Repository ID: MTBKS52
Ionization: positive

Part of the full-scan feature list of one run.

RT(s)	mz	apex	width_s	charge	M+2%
971	510.503	3.7e1	8	-	-
971	498.503	3.1e1	25	-	-
971	520.491	2.9e1	5	-	-
971	482.469	2.3e1	10	-	-
971	730.701	2.1e1	6	-	-
971	729.699	1.8e1	5	-	-
971	544.488	1.8e1	3	-	-
971	553.544	4.1e1	17	-	-
971	427.295	3.6e1	7	-	-
971	635.639	3.4e1	5	-	-
971	498.494	2.4e1	4	-	-
971	301.144	1.6e1	12	-	-
972	596.602	5.5e1	4	-	-
972	666.684	3.9e1	10	1	-
972	560.515	3.7e1	20	-	-
972	633.618	3.5e1	3	-	-
972	586.533	3.4e1	9	-	-
972	631.598	3.0e1	7	-	-
972	718.713	2.9e1	19	-	-
972	539.530	2.3e1	5	-	-
972	170.097	1.9e1	16	-	-
972	671.640	1.7e1	5	-	-
972	487.366	1.6e1	4	-	-
972	662.661	4.9e1	10	-	-
972	534.501	3.9e1	14	-	-
972	581.584	3.8e1	6	-	-
973	526.535	4.1e1	4	-	-
973	537.521	4.1e1	9	-	-
973	647.624	2.8e1	5	-	-
973	657.623	2.5e1	6	-	-
973	480.449	2.3e1	6	-	-
973	504.454	1.1e1	4	-	-
973	652.670	4.6e1	6	-	-
973	644.598	4.1e1	4	-	-
973	579.566	3.8e1	8	-	-
973	680.694	2.9e1	6	-	-
973	383.277	2.0e1	7	-	-
974	630.595	5.1e1	5	-	-
974	686.657	3.8e1	17	-	-
974	589.542	3.4e1	3	-	-
974	626.649	2.5e1	6	-	-
974	471.324	2.3e1	4	-	-
974	705.718	2.2e1	4	-	-
974	731.721	1.9e1	8	-	-
974	599.530	1.7e1	3	-	-
974	555.453	1.2e1	3	-	-
974	574.526	4.4e1	4	-	-
974	129.988	3.1e1	7	-	-
974	689.674	2.1e1	3	-	-
974	514.528	2.0e1	5	-	-
974	715.689	1.1e1	5	-	-
975	609.618	4.0e1	15	-	-
975	619.602	3.6e1	3	-	-
975	675.655	3.0e1	6	-	-
975	611.629	2.5e1	9	-	-
975	518.464	2.3e1	8	-	-
975	145.952	1.9e1	9	-	-
975	186.147	1.5e1	3	-	-
975	746.751	1.3e1	5	-	-
975	633.160	4.2e1	3	-	-
975	273.166	3.2e1	9	-	-
975	692.699	3.0e1	6	-	-
975	525.513	2.2e1	13	-	-
975	659.633	2.0e1	3	-	-
975	722.731	1.8e1	3	-	-
975	111.518	1.8e1	7	-	-
975	259.152	1.2e1	8	-	-
976	688.676	3.5e1	18	-	-
976	546.500	2.6e1	2	-	-
976	575.530	2.4e1	5	-	-
976	182.189	1.9e1	6	-	-
976	523.504	1.9e1	12	-	-
976	511.499	1.6e1	5	-	-
976	470.459	1.3e1	8	-	-
976	627.546	1.2e1	5	-	-
976	226.952	4.3e1	14	-	-
976	595.603	3.9e1	6	-	-
976	614.558	3.2e1	6	-	-
976	600.552	3.0e1	6	-	-
976	601.532	2.2e1	4	-	-
976	544.486	2.0e1	10	-	-
976	730.715	1.9e1	7	-	-
976	613.527	1.8e1	5	-	-
976	223.988	1.6e1	7	-	-
977	554.557	5.2e1	4	-	-
977	602.558	4.8e1	3	-	-
977	567.572	3.9e1	11	-	-
977	512.521	3.7e1	6	-	-
977	565.552	3.5e1	9	-	-
977	661.648	3.0e1	15	-	-
977	700.666	2.9e1	10	-	-
977	716.704	2.3e1	8	-	-
977	570.588	2.6e1	9	-	-
977	928.237	1.2e1	14	-	-
977	124.087	1.1e1	6	-	-
978	637.646	3.6e1	4	-	-
978	672.646	3.2e1	7	-	-
978	629.564	2.4e1	9	-	-
978	539.541	2.3e1	6	-	-
978	506.475	2.2e1	5	-	-
978	541.553	2.2e1	5	-	-
978	687.645	2.1e1	3	-	-
978	217.098	1.5e1	3	-	-
978	105.955	1.4e1	16	-	-
978	136.021	1.1e1	6	-	-
978	619.589	3.7e1	8	-	-
978	589.549	2.8e1	5	-	-
978	528.542	2.2e1	8	-	-
978	533.481	1.8e1	6	-	-
978	518.474	1.8e1	4	-	-
978	419.316	1.4e1	9	-	-
978	735.742	1.2e1	7	-	-
979	666.690	3.5e1	6	-	-
979	589.537	3.3e1	6	-	-
979	705.710	1.7e1	3	-	-
979	630.593	4.9e1	5	-	-
979	678.688	3.7e1	2	-	-
979	551.537	3.0e1	7	-	-
979	158.965	2.6e1	7	-	-
979	338.343	2.6e1	14	-	-
979	706.695	2.5e1	6	-	-
980	551.530	3.6e1	7	-	-
980	686.657	3.3e1	6	-	-
980	549.517	3.0e1	17	-	-
980	670.636	2.8e1	4	-	-
980	603.578	2.4e1	5	-	-
980	647.433	9.6e0	6	-	-
980	540.542	4.8e1	8	-	-
980	143.961	4.2e1	10	-	-
980	605.576	3.7e1	14	-	-
980	215.125	2.7e1	8	-	-
980	471.332	2.5e1	8	-	-
980	397.290	2.4e1	4	-	-
980	257.137	1.5e1	5	-	-
981	538.530	5.2e1	4	1	-
981	664.669	4.7e1	5	-	-
981	182.189	2.7e1	4	-	-
981	433.226	1.8e1	3	-	-
981	149.023	1.1e1	3	-	-
981	548.514	5.2e1	12	-	-
981	522.498	3.8e1	20	-	-
981	628.578	3.8e1	12	-	-
981	508.485	3.2e1	3	-	-
981	702.687	3.0e1	9	-	-
981	537.513	3.0e1	24	-	-
981	555.563	2.9e1	12	-	-
981	561.516	2.7e1	9	-	-
981	442.310	2.4e1	6	-	-
981	498.493	2.1e1	2	-	-
981	145.957	1.6e1	4	-	-
981	559.401	1.4e1	5	-	-
982	593.579	5.4e1	17	-	-
982	581.582	4.2e1	6	-	-
982	565.541	3.5e1	4	-	-
982	140.995	2.3e1	9	-	-
982	714.701	2.2e1	4	-	-
982	355.283	2.2e1	6	-	-
982	701.656	2.1e1	3	-	-
982	624.646	4.7e1	4	-	-
982	595.587	4.7e1	6	-	-
982	621.615	3.8e1	3	-	-
982	649.642	3.2e1	4	-	-
982	645.615	3.0e1	4	-	-
982	541.543	2.2e1	8	-	-
982	383.271	1.8e1	3	-	-
982	569.480	9.2e0	3	-	-
983	676.661	4.7e1	7	-	-
983	526.527	3.8e1	7	-	-
983	574.525	3.7e1	4	-	-
983	586.529	3.5e1	10	-	-
983	619.602	3.1e1	5	-	-
983	668.626	2.8e1	5	-	-
983	549.514	2.6e1	3	-	-
983	612.627	2.6e1	7	-	-
983	521.487	2.1e1	11	-	-
983	509.476	1.7e1	5	-	-
983	554.435	1.1e1	3	-	-
983	674.660	4.3e1	13	-	-
983	638.655	4.2e1	6	1	-
983	574.537	3.7e1	7	-	-
983	546.499	2.6e1	4	-	-
983	659.620	2.4e1	3	-	-
983	182.967	2.0e1	10	-	-
983	149.027	1.6e1	6	-	-
984	524.517	4.4e1	40	-	-
984	591.557	3.6e1	9	-	-
984	666.677	3.3e1	3	-	-
984	647.623	3.0e1	6	-	-
984	556.580	3.0e1	6	-	-
984	626.193	2.0e1	4	-	-
984	673.654	1.9e1	5	-	-
984	124.084	1.5e1	4	-	-
984	588.546	4.6e1	6	-	-
984	614.559	4.2e1	6	-	-
984	642.591	4.1e1	10	-	-
984	603.559	3.5e1	8	-	-
984	510.497	3.4e1	7	-	-
984	691.681	2.1e1	15	-	-
984	734.764	1.7e1	7	-	-
985	441.308	4.5e1	13	-	-
985	512.512	3.3e1	11	-	-
985	639.218	3.0e1	6	-	-
985	589.551	3.0e1	3	-	-
985	158.968	2.7e1	6	-	-
985	570.595	2.7e1	12	-	-
985	626.205	2.3e1	4	-	-
985	338.349	2.1e1	8	-	-
985	696.644	1.9e1	3	-	-
985	519.472	1.7e1	3	-	-
985	599.632	1.3e1	5	-	-
985	146.981	3.6e1	17	-	-
985	625.206	3.0e1	7	-	-
985	527.541	1.5e1	5	-	-
985	511.510	1.5e1	6	-	-
985	728.715	1.5e1	5	-	-
985	821.537	1.2e1	8	-	-
986	662.658	5.0e1	16	-	-
986	536.516	4.8e1	12	-	-
986	660.646	4.3e1	4	-	-
986	129.989	3.5e1	5	-	-
986	563.529	3.4e1	11	-	-
986	553.551	3.3e1	5	-	-
986	672.648	3.1e1	5	-	-
986	551.525	2.8e1	4	-	-
986	141.986	2.0e1	6	-	-
986	701.689	1.6e1	5	-	-
986	671.608	1.6e1	10	-	-
986	145.957	1.6e1	4	-	-
986	793.561	1.5e1	4	-	-
986	186.150	1.4e1	7	-	-
986	724.690	1.4e1	4	-	-
986	472.482	1.1e1	4	-	-
986	610.628	4.6e1	8	-	-
986	229.140	3.7e1	14	-	-
986	534.506	3.4e1	6	-	-
986	535.490	2.7e1	5	-	-
986	572.515	2.3e1	6	-	-
986	494.473	1.8e1	4	-	-
986	140.998	1.4e1	4	-	-
987	624.637	4.7e1	7	-	-
987	595.603	4.5e1	4	-	-
987	621.614	4.1e1	21	-	-
987	615.156	3.1e1	5	-	-
987	661.636	2.4e1	6	-	-
987	217.102	2.0e1	8	-	-
987	419.322	1.6e1	10	-	-
987	111.520	1.5e1	9	-	-
987	685.641	1.4e1	6	-	-
987	740.682	1.3e1	5	-	-
987	406.326	1.2e1	4	-	-
987	615.140	2.7e1	6	-	-
987	561.503	2.6e1	4	-	-
987	716.696	2.3e1	16	-	-
987	399.307	1.4e1	3	-	-
988	690.679	4.1e1	21	-	-
988	652.675	3.7e1	3	-	-
988	645.605	3.1e1	11	-	-
988	427.299	3.1e1	4	-	-
988	525.516	2.8e1	5	-	-
988	663.651	2.6e1	4	-	-
988	498.501	2.4e1	33	-	-
988	383.274	1.8e1	9	-	-
988	760.771	1.5e1	4	-	-
988	575.413	1.1e1	3	-	-
988	414.275	1.0e1	5	-	-
988	664.667	4.5e1	7	-	-
988	229.142	3.4e1	3	-	-
988	656.605	3.1e1	5	-	-
988	617.576	2.3e1	3	-	-
988	638.210	2.2e1	5	-	-
988	542.554	2.2e1	4	-	-
988	706.720	2.1e1	6	-	-
988	484.481	1.8e1	21	-	-
988	362.931	1.6e1	4	-	-
988	545.472	1.5e1	4	-	-
989	630.598	4.8e1	9	-	-
989	586.532	3.4e1	5	-	-
989	519.460	1.6e1	7	-	-
989	391.280	1.3e1	3	-	-
989	140.991	1.1e1	5	-	-
989	343.990	1.0e1	6	-	-
989	537.911	1.0e1	6	-	-
989	638.644	4.7e1	11	-	-
989	666.688	3.4e1	15	-	-
989	623.627	3.1e1	9	-	-
989	569.570	2.8e1	10	-	-
989	512.523	2.7e1	6	-	-
989	584.611	2.6e1	6	-	-
989	129.987	2.6e1	3	-	-
989	471.333	1.9e1	5	-	-
989	544.482	1.6e1	5	-	-
989	504.442	1.3e1	4	-	-
990	617.586	3.1e1	3	-	-
990	102.129	2.8e1	8	-	-
990	730.712	2.4e1	6	-	-
990	684.651	1.9e1	7	-	-
990	393.299	1.2e1	4	-	-
990	507.465	1.0e1	4	-	-
990	504.457	1.0e1	4	-	-
990	646.633	4.5e1	4	-	-
990	226.952	4.5e1	4	-	-
990	591.567	3.0e1	4	-	-
991	660.637	4.6e1	9	-	-
991	607.595	4.6e1	15	-	-
991	605.585	3.4e1	6	-	-
991	560.516	3.2e1	5	-	-
991	686.663	3.1e1	5	-	-
991	651.641	3.0e1	2	-	-
991	614.572	2.8e1	5	-	-
991	601.534	2.5e1	8	-	-
991	705.709	1.8e1	5	-	-
991	545.482	1.7e1	4	-	-
991	173.075	1.1e1	5	-	-
991	604.572	5.4e1	4	-	-
991	550.528	5.2e1	7	-	-
991	615.561	2.7e1	4	-	-
991	182.191	2.3e1	13	-	-
991	515.361	1.7e1	5	-	-
991	603.403	1.3e1	6	-	-
991	197.978	9.7e0	8	-	-
992	650.664	5.0e1	7	-	-
992	595.592	4.3e1	16	-	-
992	551.526	3.1e1	5	-	-
992	603.563	3.1e1	5	-	-
992	734.748	2.3e1	4	-	-
992	597.618	2.1e1	7	-	-
992	679.683	2.1e1	6	-	-
992	570.487	1.9e1	5	-	-
992	469.926	1.8e1	5	-	-
992	492.445	1.5e1	6	-	-
992	612.657	1.4e1	4	-	-
992	595.601	3.4e1	11	-	-
992	670.638	2.5e1	7	-	-
992	304.973	2.4e1	4	-	-
992	732.723	1.9e1	2	-	-
992	641.542	1.6e1	4	-	-
993	510.505	3.1e1	7	-	-
993	649.640	2.9e1	4	-	-
993	556.578	2.9e1	5	-	-
993	558.515	2.1e1	3	-	-
993	217.107	1.9e1	5	-	-
993	331.207	1.2e1	5	-	-
993	265.962	5.2e1	18	-	-
993	536.525	3.7e1	5	-	-
993	619.596	3.3e1	9	-	-
993	547.499	2.5e1	8	-	-
993	670.624	2.4e1	5	-	-
993	611.633	2.2e1	7	-	-
993	612.632	2.1e1	4	-	-
993	721.570	1.9e1	5	-	-
993	645.616	1.9e1	6	-	-
993	531.388	1.4e1	3	-	-
994	540.551	4.6e1	5	-	-
994	567.568	3.7e1	10	-	-
994	672.650	3.0e1	6	-	-
994	563.533	2.9e1	5	-	-
994	546.509	2.7e1	2	-	-
994	589.536	2.6e1	4	-	-
994	570.594	2.5e1	5	-	-
994	665.692	1.9e1	7	-	-
994	559.370	1.2e1	6	-	-
994	652.666	4.0e1	4	-	-
994	129.987	3.3e1	7	-	-
994	658.632	3.1e1	4	-	-
994	555.571	3.0e1	6	-	-
994	103.957	2.3e1	4	-	-
994	542.564	2.2e1	8	-	-
994	478.448	1.6e1	4	-	-
994	185.116	1.2e1	6	-	-
995	581.580	4.1e1	7	-	-
995	526.538	3.5e1	6	-	-
995	553.558	3.2e1	6	-	-
995	633.622	2.9e1	3	-	-
995	520.479	2.4e1	6	-	-
995	102.125	2.3e1	4	-	-
995	338.337	2.3e1	3	-	-
995	701.672	1.7e1	3	-	-
995	518.458	1.4e1	3	-	-
995	343.983	1.1e1	8	-	-
995	674.664	3.9e1	10	-	-
995	184.986	1.8e1	3	-	-
995	139.986	1.7e1	3	-	-
995	673.651	1.4e1	8	-	-
996	550.533	5.2e1	13	-	-
996	588.551	3.8e1	15	-	-
996	583.592	3.6e1	10	-	-
996	304.975	3.2e1	11	-	-
996	600.558	2.8e1	9	-	-
996	598.515	2.3e1	3	-	-
996	629.595	1.7e1	3	-	-
996	746.766	1.5e1	5	-	-
996	505.453	1.2e1	9	-	-
996	721.736	1.1e1	5	-	-
996	486.376	1.1e1	3	-	-
996	588.543	4.4e1	10	1	-
996	676.667	4.1e1	11	-	-
996	548.519	3.7e1	6	-	-
996	672.637	3.6e1	8	-	-
996	567.563	3.1e1	10	-	-
996	575.533	2.4e1	11	-	-
